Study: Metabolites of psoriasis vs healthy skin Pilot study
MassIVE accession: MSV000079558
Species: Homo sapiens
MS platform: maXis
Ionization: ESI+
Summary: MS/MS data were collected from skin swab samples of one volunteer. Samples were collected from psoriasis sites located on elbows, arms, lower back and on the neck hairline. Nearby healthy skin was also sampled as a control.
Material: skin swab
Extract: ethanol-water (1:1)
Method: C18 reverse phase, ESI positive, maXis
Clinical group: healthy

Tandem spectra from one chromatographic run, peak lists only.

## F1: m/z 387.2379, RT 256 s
83.046	30
111.078	47
127.083	39
150.060	40
151.072	31
153.087	60
156.110	31
158.149	27
165.093	33
185.116	36
201.106	29
205.118	29
220.087	28
227.128	54
229.069	34
252.083	35
269.206	28
289.105	29
293.077	34
293.166	30
301.212	32
351.214	57
352.208	31
359.118	37
367.206	35
369.273	28
371.222	33
387.234	100

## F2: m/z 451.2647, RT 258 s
123.039	44
135.041	64
142.098	44
156.988	50
160.120	51
169.048	41
181.056	41
201.133	61
221.153	50
231.137	41
234.167	67
237.107	49
271.056	56
292.961	41
319.196	46
321.181	43
334.899	51
336.184	46
367.259	50
388.261	47
401.183	42
411.195	43
419.257	43
426.718	42
426.862	69
433.260	77
449.207	73
449.252	100

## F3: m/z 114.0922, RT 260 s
81.021	14
96.075	13
97.068	8
114.091	100

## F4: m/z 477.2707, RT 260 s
85.068	64
97.099	53
111.042	62
127.078	52
133.103	94
135.082	59
171.098	85
175.146	54
180.991	66
189.115	56
209.120	66
215.130	56
229.183	51
237.154	62
245.141	72
253.153	89
264.821	59
271.114	52
271.156	73
287.205	65
378.228	53
439.235	82
441.238	100
443.259	59
457.137	53
459.258	57
460.258	62
462.179	57

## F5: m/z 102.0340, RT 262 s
97.030	100
97.060	13
99.869	19
100.034	42

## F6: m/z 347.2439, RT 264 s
93.031	64
99.040	80
99.078	75
109.100	68
123.078	68
135.085	80
141.128	75
151.082	83
151.101	72
157.120	85
165.126	91
167.107	64
183.105	64
197.123	68
208.101	72
233.237	60
245.193	79
246.134	75
248.103	60
255.046	60
267.142	75
271.239	62
293.210	100
294.215	88
311.859	79
329.251	65
331.053	67
331.225	69

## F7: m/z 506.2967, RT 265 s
121.102	85
137.132	54
150.065	57
205.118	50
209.115	45
210.116	52
220.096	60
227.129	100
245.137	68
254.148	65
265.135	50
275.103	45
283.153	50
293.138	49
295.167	67
301.160	49
333.162	45
353.197	46
355.116	45
372.132	52
411.272	50
439.272	46
465.264	55
469.339	52
470.348	45
471.183	76
471.259	76
486.299	49

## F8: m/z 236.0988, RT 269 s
91.052	26
97.100	34
107.089	32
108.094	36
125.101	39
153.095	34
165.024	22
171.031	34
171.098	28
183.140	24
189.046	28
189.115	6
189.145	13
209.049	21
209.097	28
217.039	16
218.154	30
227.057	21
227.078	22
232.142	9
234.297	7
236.099	100

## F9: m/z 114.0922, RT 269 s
114.093	100

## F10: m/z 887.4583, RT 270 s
181.053	23
182.076	21
194.092	26
219.065	22
273.102	22
301.098	36
306.180	22
309.070	24
337.037	26
355.128	26
393.401	21
415.204	24
425.212	25
427.260	22
444.144	21
451.282	20
452.283	25
455.223	100
456.226	41
471.191	33
495.084	22
544.347	20
545.354	24
561.271	20
577.498	29
593.153	20
855.421	27
885.467	30

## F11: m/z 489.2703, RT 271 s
93.071	54
95.084	37
101.059	39
149.095	57
153.092	38
153.127	37
161.092	65
169.102	45
192.112	38
193.116	38
195.110	46
199.121	37
227.128	63
227.159	36
241.138	69
245.142	46
246.199	44
283.153	73
284.152	38
301.167	50
381.222	49
453.245	69
454.243	68
467.090	38
471.261	100
472.258	70
487.225	37
487.361	39

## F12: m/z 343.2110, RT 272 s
129.051	31
133.100	42
143.109	51
161.102	32
163.074	34
177.113	36
179.137	37
181.088	41
189.112	31
223.133	43
231.174	36
236.090	31
247.089	29
252.124	31
262.056	31
273.194	32
289.180	34
293.210	31
301.167	46
303.123	43
307.224	31
309.203	50
311.216	29
325.177	29
326.012	28
326.260	39
341.141	39
343.209	100

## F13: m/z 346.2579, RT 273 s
109.103	27
111.080	30
113.100	26
128.082	27
135.115	37
141.097	24
151.118	38
155.110	23
157.098	24
157.121	47
163.076	27
169.084	30
173.115	25
191.140	32
211.135	61
215.122	24
237.044	32
239.163	32
247.177	23
255.052	24
263.167	25
274.180	27
293.208	85
294.215	41
295.220	25
311.224	100
312.234	32
329.195	37

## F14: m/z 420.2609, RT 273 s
121.100	55
139.071	50
139.115	60
159.103	50
161.095	53
161.135	52
173.075	48
187.146	52
193.133	59
195.132	49
197.790	59
215.132	52
222.082	57
227.121	81
231.128	54
231.157	50
245.142	100
247.099	53
339.128	48
347.174	53
349.151	55
350.118	59
363.110	66
383.242	70
385.216	76
387.237	51
401.256	95
403.200	50

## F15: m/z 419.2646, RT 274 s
96.093	63
107.087	50
121.100	56
131.083	44
153.092	49
165.124	48
172.161	46
175.150	50
180.110	54
191.077	51
203.127	44
204.123	46
213.115	48
227.150	44
231.119	47
241.994	54
274.193	57
275.205	53
291.082	66
316.046	53
317.069	52
326.246	48
347.041	48
365.242	49
383.237	80
386.230	100
401.248	57
417.263	48

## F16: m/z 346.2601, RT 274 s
112.086	51
121.102	41
131.090	63
139.067	45
141.089	46
157.121	59
157.145	60
159.115	48
173.112	44
183.137	47
193.121	49
197.120	41
201.092	40
211.133	100
227.096	42
238.119	43
249.184	42
271.147	59
284.127	43
293.215	72
295.228	51
304.110	41
311.232	75
313.176	44
313.236	53
327.205	50
328.216	44
335.663	48

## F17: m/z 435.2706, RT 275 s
106.039	61
123.116	42
125.105	41
135.108	56
149.131	58
166.096	44
167.074	44
177.097	41
181.093	53
198.073	39
211.129	44
229.149	50
231.116	41
241.138	46
245.131	42
259.129	44
261.065	58
276.198	49
277.144	39
301.091	45
361.166	39
380.148	51
398.228	39
399.238	76
401.253	100
402.263	40
416.330	42
433.259	56

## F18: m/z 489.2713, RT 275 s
117.069	33
125.094	53
133.102	32
140.037	34
143.109	36
149.082	55
165.088	34
171.101	69
181.121	34
184.107	46
193.130	52
209.120	55
211.132	33
217.083	36
227.130	100
245.141	78
246.078	32
251.134	35
256.110	44
259.078	37
293.216	39
307.189	32
334.117	32
395.252	36
435.194	33
454.257	42
455.307	35
471.265	64

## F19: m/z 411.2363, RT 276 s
99.048	39
123.083	28
127.079	25
155.111	35
165.126	22
173.133	22
181.085	30
186.095	29
187.102	39
193.124	24
194.042	28
209.121	35
223.135	27
249.162	30
255.166	27
257.098	23
273.102	30
285.349	23
297.130	29
299.056	29
364.882	24
379.206	45
393.058	27
393.262	29
395.252	27
409.223	27
409.261	26
411.234	100

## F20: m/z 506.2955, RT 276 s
97.070	54
97.105	72
109.100	100
124.131	55
125.100	61
139.121	56
143.107	49
178.059	50
223.067	70
225.147	81
263.170	56
267.002	50
301.165	50
317.140	56
336.188	49
353.074	50
357.210	53
378.139	54
405.223	58
406.220	50
423.717	70
433.309	49
453.246	81
469.302	67
469.328	56
471.257	70
489.355	97
503.255	61

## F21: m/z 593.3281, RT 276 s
99.042	32
127.078	33
147.118	26
157.090	35
176.120	29
181.082	28
191.066	29
225.129	27
257.104	26
288.754	30
307.158	37
309.165	39
365.083	27
372.190	30
373.214	31
381.199	29
386.093	27
420.169	31
451.285	31
515.239	26
537.315	29
539.303	26
555.305	28
557.347	26
558.298	29
579.272	30
591.306	47
593.335	100

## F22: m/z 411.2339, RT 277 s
85.062	90
115.111	78
125.062	79
127.072	69
139.109	89
143.109	81
151.111	92
163.112	67
199.143	65
208.144	69
211.134	67
217.145	89
227.172	100
234.754	90
239.120	74
247.089	65
251.071	65
265.128	67
267.061	74
283.096	78
317.210	74
321.099	86
344.074	79
357.274	71
360.177	89
375.214	68
377.227	65
409.259	68

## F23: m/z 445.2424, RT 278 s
110.068	52
137.098	43
153.088	48
165.136	45
171.097	61
173.098	52
189.114	62
204.131	50
205.123	52
210.128	50
227.134	61
235.147	46
239.134	66
241.143	63
243.123	42
245.138	74
249.184	70
253.135	46
257.153	55
259.158	96
290.188	59
299.148	46
299.190	54
344.143	53
381.222	44
389.663	50
409.220	100
411.267	49

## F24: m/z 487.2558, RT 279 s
143.102	50
170.148	43
171.109	44
179.068	47
183.111	53
189.117	59
193.085	45
199.118	49
207.138	57
217.051	45
221.156	65
227.131	54
245.140	100
247.067	47
261.112	49
263.109	43
271.202	50
279.193	44
297.199	44
387.242	43
433.263	51
435.260	44
453.294	50
455.260	46
469.241	65
470.265	49
482.269	54
484.328	46

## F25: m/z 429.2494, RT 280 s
109.067	98
111.097	51
128.116	48
143.105	52
148.120	47
149.096	53
165.073	71
171.083	55
193.124	49
220.137	52
243.161	55
247.174	47
271.173	48
271.209	54
277.227	47
287.144	52
301.291	57
359.264	55
371.166	51
375.218	75
377.270	100
394.269	58
396.245	49
396.284	70
410.232	60
411.227	63
413.254	71
413.300	57

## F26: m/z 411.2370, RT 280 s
125.060	37
125.094	63
133.061	28
135.082	28
141.069	26
143.092	42
163.036	34
183.099	44
201.131	27
205.118	35
207.098	32
207.139	37
209.115	28
213.051	31
231.161	37
252.199	25
255.138	37
261.190	30
277.091	27
307.189	29
347.189	35
367.685	36
375.237	28
393.257	38
409.224	30
409.263	30
409.660	32
411.235	100

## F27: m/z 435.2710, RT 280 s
133.098	21
181.117	21
183.988	17
201.095	19
203.147	23
221.111	17
225.084	18
227.057	18
229.140	31
231.086	15
235.129	19
245.143	15
248.143	15
255.100	16
267.084	18
269.102	17
271.966	15
291.160	17
307.154	14
331.165	18
373.210	21
378.127	18
380.175	18
395.133	15
399.243	14
417.242	16
419.012	17
435.271	100

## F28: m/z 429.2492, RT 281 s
91.063	48
100.044	50
165.128	54
174.126	73
193.122	66
225.085	50
227.126	49
232.909	50
243.121	56
258.151	48
277.221	91
291.164	50
295.095	50
311.174	48
321.163	52
323.119	61
331.158	50
367.206	50
377.267	70
392.247	50
393.270	69
395.272	85
403.208	65
409.247	48
411.235	100
412.284	56
413.241	48
427.178	49

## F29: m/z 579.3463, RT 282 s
140.119	44
143.086	32
153.087	37
167.071	31
169.125	36
177.087	32
191.099	36
201.126	36
205.132	37
212.069	32
311.188	35
369.105	33
387.446	34
391.133	33
409.158	34
433.223	37
465.219	33
529.254	31
533.144	40
533.263	33
541.355	34
542.271	34
549.768	43
556.154	31
563.383	31
564.352	45
577.331	47
579.347	100

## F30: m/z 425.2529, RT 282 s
97.066	49
105.071	70
153.092	53
159.115	57
163.115	59
164.104	66
173.099	51
183.100	58
191.028	49
197.961	49
209.112	54
209.148	56
237.111	58
239.127	55
239.167	62
245.156	67
247.130	62
247.159	70
270.202	53
297.168	58
361.230	51
365.178	82
377.196	57
404.363	100
406.308	55
408.286	58
423.234	85
425.251	74

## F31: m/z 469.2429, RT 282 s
81.031	25
109.098	21
113.096	29
125.065	32
132.889	22
135.124	28
140.065	22
147.116	21
153.090	25
163.145	22
165.132	22
171.104	29
175.069	26
195.135	25
205.126	23
219.168	22
225.108	21
262.117	25
271.088	28
283.063	29
289.136	25
313.659	21
391.094	21
433.210	21
439.264	23
466.248	27
467.214	25
469.241	100

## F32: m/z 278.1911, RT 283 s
114.134	35
117.088	50
123.079	50
135.068	46
144.086	33
151.109	46
155.079	16
164.114	50
179.081	43
182.224	48
203.090	57
204.089	44
205.098	63
218.110	51
233.128	88
233.188	32
243.174	37
247.124	23
255.020	29
261.069	37
261.094	43
261.181	58
267.064	68
278.192	100

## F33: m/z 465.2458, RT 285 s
89.057	26
123.085	26
126.106	25
133.064	22
149.078	27
149.097	29
150.062	22
151.111	27
157.095	28
163.072	27
165.116	33
171.122	22
191.104	29
193.124	25
194.087	35
198.132	22
203.053	24
233.115	22
237.076	27
257.098	26
277.147	27
279.113	27
292.121	25
369.193	26
373.165	23
439.264	24
447.282	34
465.248	100

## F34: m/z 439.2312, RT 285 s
83.048	27
108.087	31
133.103	29
138.133	21
146.057	20
151.116	30
157.080	29
190.042	29
191.105	32
207.136	26
222.082	32
233.079	21
250.149	23
251.135	26
251.200	27
261.181	22
275.162	22
277.085	21
315.171	22
321.167	23
329.190	26
330.215	30
350.111	21
393.247	21
416.095	30
425.315	20
437.248	41
439.233	100

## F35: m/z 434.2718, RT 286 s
99.048	55
111.082	44
125.094	100
135.043	48
136.068	46
155.103	56
171.101	43
173.114	48
187.146	63
189.111	47
198.997	62
209.077	53
227.130	53
228.065	50
229.137	86
234.072	43
245.123	46
263.164	57
275.119	45
309.056	53
319.186	47
323.194	52
345.277	47
399.236	91
414.259	45
415.208	42
416.233	44
419.220	57

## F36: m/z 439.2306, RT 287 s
105.081	15
165.091	14
195.102	16
197.098	16
202.052	16
223.132	15
226.132	16
233.173	17
237.151	18
238.037	15
245.165	22
271.042	14
277.174	19
294.904	16
297.189	15
299.180	16
311.188	16
329.200	15
334.698	14
357.131	14
361.166	15
371.228	19
377.215	15
414.103	14
421.286	16
437.249	39
437.281	16
439.232	100

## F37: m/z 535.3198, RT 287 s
85.060	53
135.080	60
172.044	56
180.139	59
223.126	58
225.117	63
249.153	64
250.111	60
265.144	51
265.182	56
277.181	63
311.216	58
329.211	57
339.242	56
345.232	56
346.242	51
369.128	65
379.199	86
396.304	61
419.236	75
477.272	57
488.160	65
491.296	60
496.270	62
516.295	53
519.323	77
532.107	80
533.302	100

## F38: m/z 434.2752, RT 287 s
109.107	47
125.094	39
134.074	52
147.046	58
155.107	67
171.102	52
171.122	48
175.003	37
181.128	39
195.093	47
228.131	70
229.145	40
230.140	38
235.168	37
238.101	39
245.136	84
273.171	46
280.087	39
304.200	39
309.283	42
345.166	41
346.708	39
383.948	39
391.239	42
399.233	100
400.241	51
417.223	61
431.879	44

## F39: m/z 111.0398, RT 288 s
79.022	75
87.002	15
88.024	80
96.010	53
97.007	53
97.029	100
99.012	52

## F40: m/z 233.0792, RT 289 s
99.080	17
111.082	17
171.085	16
189.043	16
201.944	4
207.050	17
233.079	100

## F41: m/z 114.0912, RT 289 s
114.092	100

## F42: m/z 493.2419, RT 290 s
81.914	8
121.062	6
121.104	7
123.116	7
125.101	8
163.079	8
183.097	6
185.095	6
186.117	7
191.146	7
210.142	6
222.183	7
239.124	6
243.164	6
249.110	7
251.116	7
251.164	6
267.115	6
283.173	6
305.139	16
316.191	6
319.150	10
451.180	7
454.450	9
471.215	7
472.353	6
491.267	15
493.240	100

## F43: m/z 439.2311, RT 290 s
99.044	19
121.104	25
123.090	21
165.129	25
179.113	19
191.071	22
192.103	24
193.116	22
201.134	21
207.133	19
221.079	19
221.153	24
222.079	25
233.103	25
237.108	24
266.133	20
284.134	27
295.146	22
320.166	24
349.151	25
365.212	22
390.445	31
400.116	19
413.278	21
423.161	25
437.249	22
437.283	37
439.237	100

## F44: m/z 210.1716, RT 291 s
95.084	41
100.099	71
105.034	46
119.087	35
121.065	31
133.100	35
149.062	100
151.038	31
165.142	27
177.056	42
184.042	31
201.117	11

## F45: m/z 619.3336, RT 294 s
101.095	38
125.098	50
131.940	44
163.122	53
189.117	38
211.094	41
225.076	43
227.135	95
236.105	48
241.148	45
304.159	45
368.212	38
395.288	41
397.210	38
413.222	38
415.222	66
415.253	70
429.219	46
431.165	39
441.337	41
460.309	39
519.322	39
583.318	57
584.299	45
593.798	43
602.338	100
616.404	39
617.360	50

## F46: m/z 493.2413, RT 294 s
93.071	5
98.107	5
127.114	5
133.121	5
141.093	11
165.119	5
181.128	7
185.097	5
249.123	7
255.122	5
265.955	6
296.124	5
341.685	7
348.959	6
353.227	5
386.676	5
407.254	6
411.284	6
414.880	5
431.813	5
455.255	7
459.308	7
460.263	5
464.520	5
474.275	7
479.259	5
491.290	7
493.241	100

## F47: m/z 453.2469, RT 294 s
89.059	16
111.080	14
123.044	13
123.136	15
127.108	14
129.072	13
140.063	14
151.119	14
157.093	13
163.041	17
163.109	27
179.068	13
207.099	12
213.115	13
213.170	11
234.937	14
247.130	16
252.130	26
267.188	12
337.260	12
379.207	13
381.145	12
381.238	13
413.121	12
435.079	14
451.219	23
451.309	15
453.248	100

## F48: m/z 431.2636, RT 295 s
93.069	23
121.111	25
145.104	27
149.136	21
165.024	25
181.088	22
189.112	37
195.105	20
207.188	26
209.055	20
213.112	23
227.128	100
228.167	27
237.145	21
243.157	36
243.208	21
245.136	21
246.146	51
297.210	20
335.179	21
341.244	39
349.200	22
361.110	28
396.257	22
408.206	26
413.214	21
413.257	74
414.258	42

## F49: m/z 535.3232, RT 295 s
119.089	52
149.097	37
153.090	38
184.077	84
187.078	44
255.135	53
262.249	41
267.149	39
295.147	40
307.135	38
323.190	42
324.224	47
335.179	37
361.680	36
389.209	41
417.248	41
418.008	43
455.307	42
457.146	39
499.287	47
508.681	42
517.282	39
518.323	57
519.315	85
519.356	39
526.765	37
533.301	56
535.323	100

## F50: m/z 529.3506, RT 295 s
108.137	48
113.060	44
127.078	69
159.083	41
165.088	42
181.098	62
185.058	48
192.159	47
213.124	53
219.100	55
227.123	48
233.161	57
241.148	48
245.112	48
247.171	60
257.190	47
259.216	44
265.145	47
299.208	44
315.185	42
337.180	41
367.274	44
416.217	44
446.237	42
475.247	53
475.311	69
527.326	53
529.349	100

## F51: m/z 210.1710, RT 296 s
95.047	21
100.098	25
119.056	30
121.970	15
143.038	21
149.058	100
149.131	17
151.092	19
151.119	18
170.153	29
177.071	23
182.063	22
193.086	19
197.017	20
199.084	22
